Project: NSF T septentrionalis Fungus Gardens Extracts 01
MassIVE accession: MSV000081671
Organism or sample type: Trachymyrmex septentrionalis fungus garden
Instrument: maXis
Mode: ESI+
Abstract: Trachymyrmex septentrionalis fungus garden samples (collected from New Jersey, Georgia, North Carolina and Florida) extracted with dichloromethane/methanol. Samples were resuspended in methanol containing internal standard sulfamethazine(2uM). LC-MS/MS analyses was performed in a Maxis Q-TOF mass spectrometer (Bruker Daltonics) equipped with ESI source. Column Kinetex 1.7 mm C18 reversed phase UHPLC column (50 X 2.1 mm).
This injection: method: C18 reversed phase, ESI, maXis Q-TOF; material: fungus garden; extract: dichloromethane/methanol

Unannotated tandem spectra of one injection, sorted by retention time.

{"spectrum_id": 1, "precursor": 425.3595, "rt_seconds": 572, "mzs": [167.990, 191.146, 205.157, 249.130, 254.858, 279.967, 299.176, 301.153, 307.130, 314.184, 315.188, 316.082, 372.146, 425.360], "intensities": [27, 45, 36, 48, 28, 42, 39, 33, 33, 27, 42, 97, 76, 999]}

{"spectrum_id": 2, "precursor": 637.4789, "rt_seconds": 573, "mzs": [223.143, 252.131, 269.148, 311.161, 335.201, 353.205, 354.205, 363.270, 381.274, 382.274, 465.335, 466.336, 577.474, 578.444], "intensities": [617, 386, 833, 332, 493, 609, 301, 374, 435, 441, 999, 313, 293, 287]}

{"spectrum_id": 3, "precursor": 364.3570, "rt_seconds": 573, "mzs": [165.975, 167.000, 177.162, 191.181, 199.967, 200.966, 201.005, 224.200, 247.251, 266.246, 282.273, 284.301, 313.048, 364.359], "intensities": [165, 50, 78, 92, 999, 68, 50, 52, 56, 64, 120, 249, 49, 107]}

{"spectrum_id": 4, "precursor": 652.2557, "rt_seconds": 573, "mzs": [201.176, 231.176, 247.205, 429.206, 439.290, 446.090, 447.094, 448.085, 526.229, 540.139, 596.197, 597.201, 598.190, 652.257], "intensities": [63, 113, 152, 69, 61, 999, 185, 108, 68, 69, 556, 230, 104, 309]}

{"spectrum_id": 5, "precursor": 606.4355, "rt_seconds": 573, "mzs": [216.140, 235.131, 262.146, 276.160, 277.167, 304.155, 322.165, 323.170, 388.282, 434.286, 435.292, 494.307, 546.426, 606.434], "intensities": [66, 61, 54, 403, 60, 146, 999, 199, 62, 233, 78, 98, 100, 217]}

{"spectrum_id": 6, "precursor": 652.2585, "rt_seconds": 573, "mzs": [191.143, 225.997, 247.205, 446.090, 447.093, 448.086, 540.115, 541.157, 596.193, 597.209, 598.186, 599.202, 638.411, 652.257], "intensities": [164, 74, 427, 923, 168, 120, 64, 76, 999, 205, 112, 68, 66, 388]}

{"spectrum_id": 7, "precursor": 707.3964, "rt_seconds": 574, "mzs": [183.136, 279.231, 281.144, 381.326, 437.321, 459.262, 563.496, 565.511, 689.389, 704.427, 705.310, 705.458, 705.508, 707.392], "intensities": [116, 154, 61, 83, 58, 58, 120, 74, 57, 57, 64, 64, 57, 999]}

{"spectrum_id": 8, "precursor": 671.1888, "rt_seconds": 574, "mzs": [191.145, 356.115, 504.202, 505.205, 506.196], "intensities": [55, 65, 999, 319, 114]}

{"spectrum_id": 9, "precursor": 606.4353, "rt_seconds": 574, "mzs": [235.132, 258.146, 262.141, 276.162, 277.162, 304.154, 305.155, 322.165, 323.170, 388.281, 416.279, 434.292, 435.290, 606.437], "intensities": [57, 55, 74, 428, 87, 416, 82, 999, 274, 68, 60, 366, 75, 154]}

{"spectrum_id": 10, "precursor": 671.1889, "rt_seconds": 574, "mzs": [191.142, 295.206, 330.093, 356.117, 399.267, 448.143, 504.203, 505.205, 506.199], "intensities": [50, 41, 67, 42, 71, 55, 999, 311, 129]}

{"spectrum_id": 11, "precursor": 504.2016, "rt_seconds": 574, "mzs": [181.088, 184.082, 191.144, 251.052, 274.044, 301.089, 356.112, 375.198, 390.217, 393.219, 445.315, 448.141, 502.382, 502.499], "intensities": [202, 316, 405, 999, 168, 184, 269, 173, 244, 293, 209, 248, 250, 182]}

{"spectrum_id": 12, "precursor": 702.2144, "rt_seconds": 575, "mzs": [223.063, 225.042, 267.000, 281.053, 285.010, 299.061, 300.062, 341.019, 355.069, 356.069, 357.071, 359.029, 371.101, 429.091], "intensities": [261, 282, 129, 130, 303, 511, 157, 135, 999, 321, 236, 558, 147, 166]}

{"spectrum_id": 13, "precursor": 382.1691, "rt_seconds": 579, "mzs": [165.977, 167.989, 199.968, 200.968, 201.962], "intensities": [95, 41, 999, 117, 167]}

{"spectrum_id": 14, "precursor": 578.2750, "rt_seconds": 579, "mzs": [207.138, 208.144, 243.110, 299.161, 300.167, 316.080, 332.199, 341.198, 356.113, 357.113, 358.115, 466.155, 522.211, 523.222], "intensities": [989, 176, 142, 221, 88, 174, 99, 92, 419, 168, 102, 307, 999, 262]}

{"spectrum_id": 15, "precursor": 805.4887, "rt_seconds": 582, "mzs": [284.297, 366.373, 367.376, 368.380, 415.172, 416.181, 471.236, 472.233, 527.305, 528.297, 529.308, 563.224, 619.297, 731.413], "intensities": [165, 999, 230, 193, 955, 151, 726, 274, 796, 562, 180, 289, 153, 210]}

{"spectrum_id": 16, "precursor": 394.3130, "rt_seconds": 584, "mzs": [171.121, 183.185, 191.026, 196.168, 202.158, 219.210, 223.200, 237.218, 268.306, 310.311, 336.227, 339.182, 363.225, 392.391], "intensities": [69, 122, 74, 89, 87, 80, 108, 87, 92, 123, 92, 79, 74, 999]}

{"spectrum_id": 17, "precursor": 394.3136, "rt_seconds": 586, "mzs": [168.019, 196.170, 199.976, 205.196, 215.178, 219.130, 225.117, 240.232, 246.040, 268.296, 310.320, 311.315, 374.269, 392.385], "intensities": [207, 128, 143, 113, 116, 120, 165, 120, 129, 120, 236, 337, 123, 999]}

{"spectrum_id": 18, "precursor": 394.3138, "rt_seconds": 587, "mzs": [170.993, 177.173, 191.180, 199.965, 208.002, 219.211, 223.206, 238.111, 268.198, 351.348, 361.309, 379.303, 392.217, 392.390], "intensities": [149, 169, 123, 287, 115, 104, 117, 106, 109, 138, 112, 120, 175, 999]}

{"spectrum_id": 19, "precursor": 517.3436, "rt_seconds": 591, "mzs": [251.045, 252.048, 307.109, 308.117, 343.255, 350.283, 363.172, 364.176, 407.240, 408.235, 419.207, 419.234, 444.421, 515.539], "intensities": [385, 97, 982, 154, 58, 142, 999, 275, 62, 68, 51, 54, 58, 48]}

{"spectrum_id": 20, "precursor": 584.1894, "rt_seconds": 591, "mzs": [185.101, 245.111, 246.116, 250.215, 265.140, 282.187, 283.186, 335.123, 336.125, 337.135, 417.202, 418.206, 419.204], "intensities": [56, 218, 48, 40, 43, 277, 68, 333, 99, 44, 999, 460, 49]}

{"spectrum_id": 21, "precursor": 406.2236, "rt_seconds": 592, "mzs": [167.997, 195.123, 235.139, 241.199, 249.123, 285.291, 297.213, 322.210, 323.220, 358.361, 385.343, 404.293, 404.393, 406.220], "intensities": [459, 189, 169, 179, 130, 158, 132, 152, 221, 166, 160, 999, 225, 455]}

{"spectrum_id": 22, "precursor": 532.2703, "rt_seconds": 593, "mzs": [175.144, 210.170, 239.145, 251.045, 286.035, 295.203, 316.080, 363.175, 419.228, 420.137, 476.208, 477.203, 530.395, 532.269], "intensities": [153, 155, 999, 196, 154, 136, 677, 300, 176, 144, 656, 176, 192, 683]}

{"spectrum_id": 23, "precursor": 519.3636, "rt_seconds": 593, "mzs": [250.148, 251.045, 295.116, 300.060, 307.110, 309.281, 318.208, 363.166, 377.187, 407.237, 516.378, 517.377, 517.505, 519.367], "intensities": [328, 830, 189, 145, 369, 142, 141, 506, 433, 231, 190, 184, 229, 999]}

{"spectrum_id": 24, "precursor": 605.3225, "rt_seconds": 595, "mzs": [170.968, 172.964, 177.087, 181.045, 182.052, 205.137, 213.016, 221.114, 270.146, 404.201, 457.372, 463.258, 602.440, 603.445], "intensities": [328, 215, 168, 999, 140, 195, 286, 201, 140, 151, 137, 143, 361, 609]}

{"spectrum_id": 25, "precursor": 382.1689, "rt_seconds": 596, "mzs": [199.966, 200.969, 201.963, 298.309, 299.315, 380.387], "intensities": [423, 63, 55, 999, 266, 79]}

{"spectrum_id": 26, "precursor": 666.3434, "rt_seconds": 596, "mzs": [351.268, 352.272, 356.114, 357.116, 499.353, 610.287, 666.342], "intensities": [999, 340, 128, 40, 60, 72, 388]}

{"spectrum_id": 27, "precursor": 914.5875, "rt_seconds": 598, "mzs": [299.258, 300.261, 547.235, 551.262, 551.495, 552.261, 599.495, 600.496, 606.256, 607.256, 639.278, 645.347, 885.544, 914.586], "intensities": [61, 234, 123, 112, 57, 63, 78, 58, 75, 178, 147, 194, 94, 999]}

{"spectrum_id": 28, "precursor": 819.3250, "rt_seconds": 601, "mzs": [223.123, 224.128, 358.123, 390.105, 390.133, 392.117, 485.350, 486.359, 487.362, 509.265, 510.271, 511.289, 651.302, 652.346], "intensities": [534, 109, 97, 179, 89, 118, 506, 999, 250, 320, 104, 208, 81, 197]}

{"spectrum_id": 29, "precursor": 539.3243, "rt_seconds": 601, "mzs": [173.129, 225.040, 244.220, 256.261, 268.996, 270.967, 281.306, 282.280, 300.066, 309.100, 355.070, 404.215, 537.333, 539.327], "intensities": [131, 231, 141, 144, 138, 163, 201, 506, 237, 138, 277, 153, 139, 999]}

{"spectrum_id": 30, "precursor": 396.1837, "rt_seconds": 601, "mzs": [199.965, 200.966, 201.959, 394.346], "intensities": [999, 64, 83, 581]}

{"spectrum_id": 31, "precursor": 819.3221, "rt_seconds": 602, "mzs": [223.122, 224.127, 390.107, 391.115, 468.355, 485.351, 486.357, 487.375, 488.364, 509.262, 512.282, 652.335, 816.566, 817.565], "intensities": [941, 138, 170, 101, 178, 843, 999, 244, 270, 108, 108, 146, 122, 198]}

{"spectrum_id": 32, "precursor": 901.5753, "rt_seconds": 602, "mzs": [300.262, 313.273, 537.486, 538.491, 563.229, 600.499, 605.242, 606.238, 607.238, 622.244, 623.251, 624.252, 645.338, 901.583], "intensities": [121, 136, 47, 84, 86, 59, 184, 129, 54, 83, 654, 233, 50, 999]}

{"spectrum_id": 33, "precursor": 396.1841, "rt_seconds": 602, "mzs": [166.985, 199.967, 200.966, 201.960, 393.391, 394.347], "intensities": [124, 999, 96, 78, 42, 422]}

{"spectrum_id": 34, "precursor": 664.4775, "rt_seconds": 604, "mzs": [260.129, 278.142, 334.198, 351.265, 370.126, 380.212, 440.223, 492.330, 495.261, 508.364, 552.357, 553.358, 662.492, 664.477], "intensities": [134, 212, 186, 119, 157, 207, 340, 264, 103, 133, 760, 215, 169, 999]}

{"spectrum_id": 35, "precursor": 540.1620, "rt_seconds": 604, "mzs": [233.157, 257.117, 281.293, 282.283, 284.293, 291.101, 292.102, 293.090, 338.173, 341.200, 354.103, 373.178, 374.179, 538.366], "intensities": [73, 140, 136, 273, 90, 999, 290, 112, 80, 75, 76, 730, 93, 90]}

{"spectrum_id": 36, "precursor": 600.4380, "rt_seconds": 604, "mzs": [173.132, 174.135, 185.132, 195.071, 245.108, 255.214, 259.165, 321.139, 349.135, 350.135, 397.159, 431.223, 432.219, 433.215], "intensities": [999, 266, 328, 128, 177, 346, 125, 177, 213, 214, 140, 946, 382, 168]}

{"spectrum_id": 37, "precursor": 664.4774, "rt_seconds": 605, "mzs": [353.099, 370.138, 380.206, 436.274, 440.231, 492.332, 550.379, 552.359, 553.359, 557.276, 604.455, 610.279, 662.492, 664.481], "intensities": [197, 157, 166, 200, 242, 158, 174, 394, 265, 208, 160, 145, 322, 999]}

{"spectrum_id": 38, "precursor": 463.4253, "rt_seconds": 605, "mzs": [167.994, 207.995, 238.265, 256.264, 257.265, 292.256, 303.169, 313.151, 338.341, 339.344, 347.179, 447.834, 449.369, 461.204], "intensities": [85, 94, 70, 999, 147, 63, 75, 78, 703, 424, 65, 87, 80, 64]}

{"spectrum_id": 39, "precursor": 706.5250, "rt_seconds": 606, "mzs": [177.087, 306.139, 352.141, 464.267, 482.273, 483.274, 484.271, 550.411, 594.399, 595.404, 596.416, 704.601, 704.972, 706.523], "intensities": [96, 103, 150, 104, 260, 93, 97, 141, 354, 305, 95, 89, 96, 999]}

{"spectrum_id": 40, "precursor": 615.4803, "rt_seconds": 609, "mzs": [177.088, 178.094, 179.101, 193.120, 195.063, 265.173, 309.200, 310.204, 337.235, 338.237, 339.277, 356.069, 469.348, 497.371], "intensities": [931, 184, 208, 749, 239, 119, 280, 112, 999, 119, 119, 109, 406, 152]}

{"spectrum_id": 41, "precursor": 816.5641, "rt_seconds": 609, "mzs": [226.164, 244.151, 265.114, 283.121, 284.118, 293.170, 323.106, 380.181, 644.412, 756.532, 757.545, 814.541, 815.040, 816.559], "intensities": [41, 36, 67, 331, 62, 52, 46, 41, 57, 106, 64, 142, 114, 999]}

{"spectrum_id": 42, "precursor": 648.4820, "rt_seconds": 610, "mzs": [177.086, 190.124, 226.122, 245.121, 286.143, 287.146, 304.155, 322.160, 332.232, 360.217, 378.229, 379.228, 406.223, 646.257], "intensities": [102, 108, 168, 177, 696, 195, 416, 129, 127, 134, 818, 117, 399, 999]}

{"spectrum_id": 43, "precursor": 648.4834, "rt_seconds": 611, "mzs": [190.122, 226.122, 227.122, 245.115, 263.126, 286.143, 304.153, 322.167, 350.160, 360.228, 378.227, 406.221, 490.345, 646.252], "intensities": [396, 200, 169, 222, 229, 999, 289, 449, 250, 193, 845, 174, 170, 801]}

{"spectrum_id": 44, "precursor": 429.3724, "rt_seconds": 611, "mzs": [165.092, 177.091, 191.104, 203.113, 205.122, 223.060, 249.186, 263.193, 331.269, 345.285, 369.388, 426.407, 427.301, 429.367], "intensities": [340, 878, 434, 366, 924, 284, 274, 294, 333, 284, 281, 431, 522, 999]}

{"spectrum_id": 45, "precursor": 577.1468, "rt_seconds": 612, "mzs": [187.113, 188.117, 201.165, 215.180, 229.156, 243.174, 244.176, 261.133, 354.098, 382.169, 410.161, 411.164, 412.160, 577.145], "intensities": [297, 43, 46, 112, 52, 291, 62, 85, 204, 59, 999, 320, 128, 66]}

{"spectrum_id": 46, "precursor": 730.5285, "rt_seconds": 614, "mzs": [193.082, 209.079, 221.079, 228.088, 237.071, 239.091, 257.100, 281.103, 369.225, 554.415, 589.522, 616.372, 728.509, 730.519], "intensities": [96, 64, 100, 50, 75, 321, 105, 60, 58, 60, 51, 64, 243, 999]}

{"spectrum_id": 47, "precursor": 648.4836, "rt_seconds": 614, "mzs": [190.119, 286.141, 287.147, 304.156, 322.169, 323.173, 332.150, 350.159, 378.228, 406.219, 434.288, 490.355, 646.253, 648.475], "intensities": [92, 266, 112, 248, 53, 57, 83, 82, 146, 76, 168, 129, 999, 55]}

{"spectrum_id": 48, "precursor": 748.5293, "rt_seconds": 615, "mzs": [212.060, 325.152, 339.289, 442.342, 447.322, 554.398, 605.551, 636.385, 650.207, 666.535, 688.512, 689.514, 690.524, 748.531], "intensities": [70, 70, 65, 64, 71, 74, 100, 68, 66, 143, 719, 151, 68, 999]}

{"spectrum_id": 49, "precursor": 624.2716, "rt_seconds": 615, "mzs": [305.077, 327.073, 345.171, 361.136, 362.143, 380.053, 417.196, 418.208, 456.093, 512.151, 568.210, 569.208, 570.206, 624.272], "intensities": [64, 54, 66, 186, 51, 59, 97, 47, 49, 131, 999, 176, 123, 977]}

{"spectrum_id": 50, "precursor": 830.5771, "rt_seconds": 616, "mzs": [197.153, 202.161, 233.110, 255.066, 260.167, 279.120, 332.145, 334.166, 498.786, 770.558, 771.557, 774.509, 828.577, 830.571], "intensities": [37, 38, 68, 36, 55, 37, 39, 97, 39, 46, 49, 58, 87, 999]}

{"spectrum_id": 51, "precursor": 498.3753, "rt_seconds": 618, "mzs": [185.149, 193.100, 205.099, 207.117, 208.120, 224.114, 227.142, 240.035, 241.108, 242.112, 279.167, 288.871, 366.363, 496.822], "intensities": [116, 72, 63, 999, 173, 77, 56, 55, 140, 90, 85, 81, 92, 95]}

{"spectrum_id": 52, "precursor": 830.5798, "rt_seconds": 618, "mzs": [277.111, 295.119, 334.167, 335.175, 351.194, 353.177, 592.398, 656.411, 658.415, 770.547, 771.548, 773.519, 828.568, 830.578], "intensities": [38, 48, 116, 57, 28, 34, 31, 54, 30, 148, 56, 31, 89, 999]}

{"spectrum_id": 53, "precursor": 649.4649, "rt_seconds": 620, "mzs": [195.065, 211.059, 213.075, 215.083, 229.072, 258.150, 365.198, 423.198, 535.320, 537.337, 538.347, 589.436, 647.448, 649.465], "intensities": [38, 38, 117, 29, 33, 32, 48, 39, 85, 190, 50, 34, 366, 999]}

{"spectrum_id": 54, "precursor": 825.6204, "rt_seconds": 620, "mzs": [270.143, 288.163, 289.164, 304.151, 306.169, 316.160, 332.148, 334.164, 335.172, 352.174, 353.178, 354.175, 446.301, 770.572], "intensities": [89, 156, 53, 46, 129, 135, 100, 999, 150, 815, 125, 50, 49, 46]}

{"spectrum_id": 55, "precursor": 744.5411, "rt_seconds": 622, "mzs": [193.052, 205.091, 251.092, 253.107, 308.152, 309.152, 323.218, 605.551, 632.416, 666.531, 684.512, 685.525, 742.527, 744.539], "intensities": [56, 91, 69, 63, 151, 68, 57, 66, 82, 100, 116, 109, 247, 999]}

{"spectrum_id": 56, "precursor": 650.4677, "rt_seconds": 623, "mzs": [213.077, 240.136, 305.172, 425.214, 477.315, 535.326, 536.331, 537.339, 538.336, 589.447, 590.445, 647.447, 648.453, 650.467], "intensities": [860, 126, 156, 145, 182, 405, 329, 488, 193, 678, 332, 999, 646, 814]}

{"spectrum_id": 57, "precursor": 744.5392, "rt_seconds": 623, "mzs": [251.093, 253.107, 262.146, 308.153, 309.156, 572.394, 605.548, 630.403, 632.412, 682.505, 684.515, 685.521, 742.528, 744.537], "intensities": [56, 36, 28, 117, 43, 56, 28, 22, 85, 34, 167, 71, 92, 999]}

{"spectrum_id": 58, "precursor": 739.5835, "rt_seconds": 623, "mzs": [216.145, 234.153, 244.134, 251.094, 262.141, 280.152, 288.124, 290.138, 306.136, 308.148, 309.155, 326.165], "intensities": [50, 50, 124, 42, 89, 64, 74, 150, 66, 999, 210, 44]}

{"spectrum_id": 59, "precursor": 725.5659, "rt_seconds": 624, "mzs": [208.138, 228.086, 244.142, 250.143, 251.149, 290.140, 308.148, 309.156, 340.210, 382.222, 424.268, 470.350, 483.295, 551.315], "intensities": [338, 519, 253, 862, 558, 276, 999, 266, 628, 452, 480, 505, 269, 251]}

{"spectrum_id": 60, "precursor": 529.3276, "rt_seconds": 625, "mzs": [167.992, 179.998, 291.093, 360.242, 364.294, 402.229, 402.303, 404.223, 423.476, 430.223, 431.222, 432.221, 519.177, 527.433], "intensities": [249, 153, 106, 105, 204, 512, 110, 311, 113, 999, 241, 116, 148, 129]}

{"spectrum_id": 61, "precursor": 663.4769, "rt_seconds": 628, "mzs": [191.142, 216.175, 234.104, 279.198, 369.021, 543.453, 549.335, 550.335, 551.333, 660.526, 660.570, 661.463, 661.529, 663.476], "intensities": [168, 150, 143, 230, 158, 160, 251, 153, 191, 319, 198, 999, 196, 521]}

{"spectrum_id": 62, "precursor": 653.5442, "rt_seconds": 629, "mzs": [190.122, 192.139, 220.093, 225.082, 236.125, 246.109, 252.121, 262.105, 263.112, 264.122, 265.125, 280.117, 282.135, 544.363], "intensities": [116, 360, 79, 96, 113, 103, 78, 551, 241, 999, 249, 324, 312, 270]}

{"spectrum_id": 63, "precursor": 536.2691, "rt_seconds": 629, "mzs": [225.126, 269.225, 282.278, 283.284, 295.207, 296.213, 297.206, 313.218, 369.279], "intensities": [98, 46, 100, 75, 999, 174, 46, 182, 63]}

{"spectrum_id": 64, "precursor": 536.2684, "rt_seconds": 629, "mzs": [225.132, 243.207, 282.277, 295.209, 296.211, 299.307, 313.220, 369.281, 370.281], "intensities": [115, 43, 109, 999, 191, 44, 48, 72, 44]}

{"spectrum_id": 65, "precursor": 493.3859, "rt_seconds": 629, "mzs": [227.016, 253.047, 269.137, 381.219, 381.262, 382.266, 383.267, 462.402, 493.386], "intensities": [46, 53, 126, 53, 999, 153, 61, 46, 731]}

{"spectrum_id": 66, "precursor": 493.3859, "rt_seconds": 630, "mzs": [223.126, 265.172, 269.137, 326.216, 346.980, 363.173, 373.137, 381.261, 382.272, 493.388], "intensities": [75, 48, 425, 46, 41, 49, 42, 999, 109, 690]}

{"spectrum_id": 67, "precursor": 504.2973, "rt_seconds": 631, "mzs": [167.994, 168.018, 169.989, 170.010, 245.225, 255.230, 263.229, 284.297, 286.184, 325.024, 344.981, 414.389, 424.786, 442.445], "intensities": [999, 113, 369, 155, 410, 198, 123, 214, 112, 145, 140, 162, 125, 152]}

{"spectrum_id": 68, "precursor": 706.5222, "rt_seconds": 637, "mzs": [177.085, 193.125, 249.161, 265.178, 269.077, 337.238, 377.320, 418.255, 477.333, 550.414, 594.392, 606.503, 704.494, 706.523], "intensities": [299, 193, 186, 277, 139, 172, 234, 145, 121, 153, 171, 122, 134, 999]}

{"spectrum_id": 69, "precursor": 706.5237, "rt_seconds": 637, "mzs": [177.096, 191.201, 210.119, 235.073, 245.237, 265.178, 283.020, 337.236, 359.023, 425.319, 447.340, 548.389, 550.401, 706.522], "intensities": [184, 181, 161, 147, 209, 480, 170, 555, 368, 640, 175, 214, 217, 999]}

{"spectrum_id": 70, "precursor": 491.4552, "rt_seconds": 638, "mzs": [172.864, 243.265, 264.952, 284.297, 285.296, 366.373, 367.372, 368.367, 409.784, 489.300, 489.407], "intensities": [40, 45, 42, 892, 233, 999, 95, 56, 42, 44, 62]}

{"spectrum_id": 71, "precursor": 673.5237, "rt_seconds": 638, "mzs": [177.089, 193.119, 209.140, 211.129, 232.122, 265.176, 281.212, 337.236, 338.236, 353.285, 354.277, 425.324, 497.381, 671.604], "intensities": [999, 192, 90, 119, 89, 636, 180, 561, 121, 123, 97, 148, 316, 107]}

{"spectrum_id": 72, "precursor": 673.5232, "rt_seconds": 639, "mzs": [177.087, 178.089, 193.122, 194.123, 239.064, 265.178, 282.277, 337.234, 338.238, 353.267, 425.322, 497.377, 498.385, 551.338], "intensities": [886, 145, 679, 169, 71, 587, 105, 999, 100, 120, 281, 308, 152, 68]}

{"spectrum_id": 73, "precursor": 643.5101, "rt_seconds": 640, "mzs": [177.090, 193.120, 209.152, 216.205, 240.122, 247.207, 249.145, 265.176, 337.233, 338.243, 353.288, 497.383, 498.383, 559.335], "intensities": [658, 893, 156, 66, 83, 74, 151, 93, 999, 116, 81, 340, 171, 66]}

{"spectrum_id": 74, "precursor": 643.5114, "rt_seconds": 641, "mzs": [177.089, 178.094, 179.101, 193.121, 194.127, 195.064, 265.181, 337.236, 338.234, 339.238, 353.264, 497.385, 498.381, 640.645], "intensities": [662, 112, 106, 870, 58, 59, 95, 999, 238, 92, 71, 602, 137, 65]}

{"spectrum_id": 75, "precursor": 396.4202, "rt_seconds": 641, "mzs": [199.963, 229.246, 256.271, 313.325, 325.238, 326.341, 327.348, 332.782, 340.353, 379.317, 394.216, 394.338, 394.405, 396.422], "intensities": [28, 47, 34, 50, 53, 172, 38, 24, 61, 37, 45, 68, 45, 999]}

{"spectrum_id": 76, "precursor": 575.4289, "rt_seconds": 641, "mzs": [207.172, 213.096, 251.044, 257.224, 260.087, 413.392, 463.298, 464.314, 484.981, 556.539, 572.555, 573.408, 573.501, 575.423], "intensities": [149, 200, 198, 122, 158, 122, 586, 156, 122, 166, 190, 156, 220, 999]}

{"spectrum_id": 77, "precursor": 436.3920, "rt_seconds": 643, "mzs": [175.144, 261.076, 297.890, 336.268, 339.295, 351.300, 352.352, 355.378, 364.286, 366.297, 433.454, 434.112, 434.261, 436.394], "intensities": [45, 33, 29, 111, 37, 31, 41, 48, 35, 45, 28, 30, 46, 999]}

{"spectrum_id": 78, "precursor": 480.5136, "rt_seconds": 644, "mzs": [200.143, 207.030, 245.041, 299.070, 360.024, 366.230, 370.307, 392.304, 398.943, 460.990, 464.496, 477.444, 478.448, 480.508], "intensities": [79, 94, 103, 197, 65, 79, 48, 90, 97, 95, 83, 103, 101, 999]}

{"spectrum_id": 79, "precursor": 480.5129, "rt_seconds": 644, "mzs": [190.997, 226.213, 258.955, 266.250, 282.045, 327.160, 379.243, 420.451, 426.187, 477.277, 477.419, 478.236, 478.412, 480.512], "intensities": [66, 67, 59, 56, 53, 80, 49, 54, 37, 57, 59, 68, 49, 999]}

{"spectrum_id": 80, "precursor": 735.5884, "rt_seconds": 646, "mzs": [216.111, 279.135, 297.143, 391.257, 392.262, 409.276, 512.297, 521.393, 522.401, 624.461, 651.524, 732.409, 733.417, 735.586], "intensities": [172, 281, 164, 999, 353, 247, 151, 631, 179, 148, 174, 166, 169, 197]}

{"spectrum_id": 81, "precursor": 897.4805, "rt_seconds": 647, "mzs": [415.175, 416.184, 513.250, 527.296, 563.222, 564.229, 565.228, 619.286, 620.290, 675.347, 676.350, 711.271, 731.410, 768.356], "intensities": [170, 104, 135, 187, 922, 423, 125, 999, 195, 698, 448, 214, 226, 127]}

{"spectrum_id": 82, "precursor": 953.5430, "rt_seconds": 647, "mzs": [205.127, 471.236, 563.233, 564.222, 619.283, 620.290, 675.352, 676.376, 677.351, 711.272, 731.422, 732.416, 733.423, 767.376], "intensities": [100, 172, 999, 270, 636, 292, 513, 106, 95, 226, 393, 204, 113, 122]}

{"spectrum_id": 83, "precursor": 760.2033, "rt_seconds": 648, "mzs": [223.064, 224.068, 227.034, 274.053, 281.049, 285.018, 299.067, 355.071, 356.068, 359.025, 371.106, 373.082, 430.074, 757.597], "intensities": [393, 214, 220, 214, 569, 282, 464, 999, 782, 183, 253, 189, 179, 212]}

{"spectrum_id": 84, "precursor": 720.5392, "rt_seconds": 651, "mzs": [278.140, 324.149, 390.272, 436.274, 438.269, 452.297, 496.296, 548.387, 549.396, 608.417, 609.415, 610.430, 718.721, 720.540], "intensities": [44, 57, 80, 44, 56, 80, 95, 97, 51, 363, 114, 47, 59, 999]}

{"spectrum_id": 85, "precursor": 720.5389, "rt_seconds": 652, "mzs": [214.113, 264.097, 392.283, 434.294, 436.274, 452.299, 496.288, 497.292, 549.419, 581.313, 608.411, 609.415, 624.507, 720.540], "intensities": [72, 56, 59, 79, 135, 72, 161, 86, 86, 59, 572, 289, 64, 999]}

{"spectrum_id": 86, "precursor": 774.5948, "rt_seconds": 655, "mzs": [219.174, 267.087, 268.087, 293.192, 299.050, 349.255, 359.027, 497.362, 511.357, 512.364, 553.404, 555.417, 718.523, 774.587], "intensities": [508, 342, 222, 164, 183, 184, 236, 161, 634, 418, 383, 183, 329, 999]}

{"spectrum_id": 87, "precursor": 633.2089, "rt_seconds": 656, "mzs": [187.111, 188.121, 201.130, 263.128, 340.082, 354.097, 355.093, 396.139, 397.150, 410.160, 466.224, 467.219, 613.432, 630.572], "intensities": [150, 161, 264, 200, 317, 263, 171, 251, 219, 579, 999, 391, 147, 182]}

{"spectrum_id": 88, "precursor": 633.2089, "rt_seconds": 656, "mzs": [187.108, 228.144, 230.159, 243.176, 257.220, 354.095, 356.098, 357.072, 396.143, 410.161, 411.161, 466.225, 467.220, 633.213], "intensities": [194, 151, 129, 128, 141, 520, 235, 130, 343, 482, 136, 999, 154, 315]}

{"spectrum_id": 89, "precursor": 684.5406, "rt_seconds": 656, "mzs": [195.063, 221.042, 239.056, 240.065, 285.132, 439.200, 440.208, 465.214, 543.267, 565.347, 566.351, 591.361, 669.408, 670.410], "intensities": [126, 303, 999, 127, 115, 162, 118, 154, 97, 268, 145, 379, 583, 136]}

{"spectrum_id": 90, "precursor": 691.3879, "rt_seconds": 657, "mzs": [264.085, 301.184, 411.377, 433.299, 465.246, 577.369, 578.367, 579.404, 580.396, 619.484, 632.499, 671.415, 689.496, 691.387], "intensities": [45, 48, 43, 50, 52, 287, 97, 83, 86, 42, 55, 50, 999, 843]}

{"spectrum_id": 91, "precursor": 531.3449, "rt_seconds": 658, "mzs": [167.993, 245.107, 251.132, 263.070, 359.322, 365.358, 404.246, 405.250, 431.267, 432.240, 433.244, 434.225, 528.561, 529.361], "intensities": [175, 107, 109, 126, 154, 150, 630, 148, 202, 999, 238, 106, 117, 161]}
